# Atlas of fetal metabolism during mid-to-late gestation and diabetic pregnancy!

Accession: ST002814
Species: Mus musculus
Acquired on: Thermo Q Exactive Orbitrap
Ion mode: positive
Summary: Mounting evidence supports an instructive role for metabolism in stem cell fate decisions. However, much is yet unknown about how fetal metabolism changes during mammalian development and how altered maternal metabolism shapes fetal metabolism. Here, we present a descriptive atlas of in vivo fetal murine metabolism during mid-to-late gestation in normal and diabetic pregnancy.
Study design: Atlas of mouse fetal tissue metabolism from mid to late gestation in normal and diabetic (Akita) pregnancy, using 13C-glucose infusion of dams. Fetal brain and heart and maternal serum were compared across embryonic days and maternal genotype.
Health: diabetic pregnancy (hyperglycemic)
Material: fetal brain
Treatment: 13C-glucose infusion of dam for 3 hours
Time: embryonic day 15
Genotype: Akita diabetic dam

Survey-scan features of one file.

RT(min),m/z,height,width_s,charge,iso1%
12.09,122.0061,3.3e4,76,-,-
12.09,120.9720,2.8e4,66,-,-
12.09,186.9434,2.4e4,59,-,-
12.09,256.0579,2.1e4,76,-,-
12.09,202.9209,1.7e4,69,-,-
12.09,203.0520,1.5e4,76,-,-
12.09,223.9534,1.4e4,76,-,-
12.09,242.9984,1.4e4,76,-,-
12.09,274.0557,1.3e4,73,-,-
12.09,405.1976,1.2e4,83,-,-
12.09,212.0484,1.1e4,38,-,-
12.09,162.9063,9.6e3,24,-,-
12.09,354.0341,9.5e3,73,-,-
12.09,198.0003,9.0e3,80,-,-
12.09,239.9313,8.9e3,60,-,-
12.09,273.9588,8.4e3,52,-,-
12.09,375.9361,8.2e3,56,-,-
12.09,197.0079,7.9e3,56,-,-
12.09,274.9927,7.5e3,31,-,-
12.09,198.9426,7.4e3,60,-,-
12.09,165.0699,7.3e3,76,-,-
12.09,184.1326,6.6e3,59,-,-
12.09,346.9805,6.4e3,28,-,-
12.09,106.9715,5.6e3,32,-,-
12.09,82.0140,5.6e3,28,-,-
12.09,313.9819,5.1e3,21,-,-
12.09,215.0756,5.0e3,24,-,-
12.09,239.9631,4.8e3,17,-,-
12.15,180.9033,6.5e3,66,-,-
12.15,338.3402,5.1e3,17,-,-
12.21,212.1779,5.5e4,17,-,-
12.21,216.0657,1.1e4,90,-,-
12.26,191.0760,2.2e5,16,-,-
12.26,250.0498,1.2e5,132,1,7
12.26,209.0740,5.5e4,16,-,-
12.26,84.0808,5.2e4,14,-,-
12.26,231.0683,4.7e4,14,-,-
12.26,266.0776,2.9e4,19,-,-
12.26,289.0522,2.6e4,14,-,-
12.26,399.1427,2.5e4,126,-,-
12.26,213.1226,6.4e3,24,-,-
12.32,147.0641,2.3e5,16,1,7
12.32,147.1052,1.5e5,23,-,-
12.32,147.0910,1.5e5,23,1,17
12.32,212.1286,1.4e5,59,1,8
12.32,315.1987,8.7e4,13,-,-
12.32,337.1806,5.5e4,13,-,-
12.32,185.0680,5.1e4,13,-,-
12.32,315.1863,5.0e4,19,-,-
12.32,210.1079,4.7e4,16,-,-
12.32,251.1340,4.6e4,19,-,-
12.32,267.1117,4.2e4,19,-,-
12.32,146.1647,4.2e4,573,-,-
12.32,226.0852,3.0e4,23,-,-
12.32,267.0703,2.6e4,14,-,-
12.32,331.1635,2.6e4,16,-,-
12.32,207.0913,2.3e4,23,-,-
12.32,423.1809,2.2e4,39,-,-
12.32,187.0958,9.4e3,96,-,-
12.32,406.2209,8.5e3,21,-,-
12.38,147.0879,6.8e4,23,-,-
12.38,512.1456,5.9e4,32,-,-
12.38,147.1236,4.6e4,23,-,-
12.38,212.0793,4.3e4,36,-,-
12.38,147.1366,4.1e4,33,-,-
12.38,340.1882,3.7e4,29,-,-
12.38,317.2170,3.2e4,19,-,-
12.38,260.1706,2.1e4,19,-,-
12.38,130.1020,1.8e4,26,-,-
12.38,225.0892,1.7e4,36,-,-
12.38,200.1638,1.0e4,184,-,-
12.42,191.1019,1.9e5,26,-,-
12.42,490.1633,1.7e5,30,1,22
12.42,212.0628,1.4e5,16,1,8
12.42,212.1756,9.3e4,36,-,-
12.42,129.1019,8.6e4,26,-,-
12.42,322.0162,6.1e4,23,-,-
12.42,506.1271,2.8e4,32,-,-
12.42,204.1335,2.7e4,26,-,-
12.42,112.0756,2.2e4,26,-,-
12.42,185.0761,2.2e4,36,-,-
12.42,652.2315,1.4e4,16,-,-
12.42,202.1065,1.1e4,221,-,-
12.42,160.1074,1.1e4,96,-,-
12.42,118.0723,1.0e4,150,-,-
12.42,150.0756,9.2e3,506,-,-
12.42,505.2189,7.7e3,16,-,-
12.48,147.1073,1.7e5,19,-,-
12.48,322.1385,9.5e4,26,-,-
12.48,73.9023,5.5e4,12,-,-
12.48,492.1377,3.0e4,26,-,-
12.48,147.0975,2.9e4,20,-,-
12.48,385.2430,2.8e4,30,-,-
12.48,935.3532,2.7e4,12,-,-
12.48,468.2922,2.7e4,19,-,-
12.48,216.6309,2.6e4,26,-,-
12.48,328.0953,2.0e4,20,-,-
12.48,176.0334,1.8e4,16,-,-
12.48,212.0686,1.7e4,49,-,-
12.48,439.2088,1.6e4,23,-,-
12.48,244.1895,1.6e4,439,-,-
12.48,111.0065,1.2e4,16,-,-
12.48,220.1812,1.2e4,114,-,-
12.48,667.1036,1.0e4,16,-,-
12.48,206.1018,8.3e3,389,-,-
12.53,147.1602,1.9e5,23,1,9
12.53,147.0659,1.7e5,19,-,-
12.53,276.0701,1.5e5,19,1,15
12.53,492.1806,1.4e5,16,1,22
12.53,286.0544,1.1e5,19,1,15
12.53,194.0440,1.0e5,19,-,-
12.53,353.1174,1.0e5,16,1,15
12.53,326.0886,9.2e4,19,-,-
12.53,986.1930,8.9e4,16,1,31
12.53,213.0935,8.7e4,56,-,-
12.53,258.0597,8.5e4,19,-,-
12.53,212.1250,8.4e4,32,-,-
12.53,212.0545,7.8e4,23,-,-
12.53,681.0990,7.6e4,20,1,38
12.53,679.2675,6.8e4,19,1,22
12.53,212.0143,5.9e4,36,-,-
12.53,533.1624,5.6e4,23,1,23
12.53,571.1180,5.0e4,23,1,22
12.53,981.2386,4.0e4,13,-,-
12.53,811.2240,4.0e4,19,1,56
12.53,643.1439,3.4e4,19,-,-
12.53,327.0922,3.4e4,23,-,-
12.53,80.5181,2.9e4,19,-,-
12.53,876.2109,2.8e4,19,-,-
12.53,348.0707,2.5e4,26,-,-
12.53,73.3517,2.5e4,13,-,-
12.53,240.0492,2.4e4,19,-,-
12.53,546.1570,2.2e4,16,-,-
12.53,262.0494,1.8e4,33,-,-
12.53,827.1959,1.8e4,19,-,-
12.53,957.3309,1.7e4,19,-,-
12.53,257.1678,1.7e4,528,-,-
12.53,400.0519,1.3e4,19,-,-
12.53,166.0490,1.3e4,39,-,-
12.53,229.1985,1.3e4,97,-,-
12.53,150.0262,1.1e4,36,-,-
12.53,74.0235,1.1e4,46,-,-
12.59,212.0841,1.3e5,62,-,-
12.59,254.1690,1.0e5,23,1,27
12.59,147.0946,8.2e4,33,-,-
12.59,687.1082,7.5e4,29,1,25
12.59,147.1010,4.7e4,26,-,-
12.59,147.1255,4.6e4,26,-,-
12.59,367.1332,3.9e4,23,-,-
12.59,147.0760,3.8e4,156,-,-
12.59,567.2490,2.5e4,13,-,-
12.59,322.1172,2.0e4,16,-,-
12.59,703.0775,1.7e4,23,-,-
12.59,432.2546,1.4e4,26,-,-
12.59,186.1231,1.4e4,66,-,-
12.59,322.1535,1.2e4,13,-,-
12.59,264.1581,1.2e4,100,-,-
12.59,370.2319,1.0e4,117,-,-
12.64,212.0597,1.5e5,26,1,7
12.64,212.0105,9.5e4,17,-,-
12.64,174.1231,7.1e4,20,-,-
12.64,385.0711,5.6e4,36,1,30
12.64,229.1536,4.5e4,29,-,-
12.64,212.0757,4.0e4,26,-,-
12.64,160.0750,3.8e4,39,-,-
12.64,256.1750,3.5e4,29,-,-
12.64,212.1356,3.5e4,33,-,-
12.64,212.1155,3.5e4,40,-,-
12.64,247.1772,2.5e4,23,-,-
12.64,342.2008,2.3e4,26,-,-
12.64,316.1605,1.8e4,46,-,-
12.64,233.1487,1.6e4,20,-,-
12.64,184.1328,1.1e4,43,-,-
12.64,491.1503,1.0e4,19,-,-
12.64,463.0936,9.9e3,16,-,-
12.64,274.1748,9.8e3,102,-,-
12.64,200.1829,8.6e3,165,-,-
12.64,274.2726,7.9e3,29,-,-
12.70,401.0483,3.5e4,36,-,-
12.70,382.1988,2.9e4,36,-,-
12.70,212.0500,2.6e4,33,-,-
12.70,407.0532,2.5e4,32,-,-
12.70,246.2239,1.7e4,16,-,-
12.70,290.2676,1.5e4,484,-,-
12.70,464.0024,1.3e4,20,-,-
12.70,330.2009,1.0e4,129,-,-
12.70,528.1092,9.4e3,32,-,-
12.75,366.0389,1.1e5,36,1,14
12.75,276.1945,4.8e4,549,-,-
12.75,177.1016,4.2e4,39,-,-
12.75,235.0794,3.6e4,369,-,-
12.75,388.0209,2.7e4,27,-,-
12.75,382.0130,1.8e4,32,-,-
12.75,363.0450,1.7e4,20,-,-
12.75,423.0302,1.7e4,23,-,-
12.75,267.0704,1.3e4,17,-,-
12.75,209.0684,1.0e4,13,-,-
12.75,81.0174,8.7e3,625,-,-
12.81,191.0760,1.1e5,27,-,-
12.81,212.0723,3.0e4,47,-,-
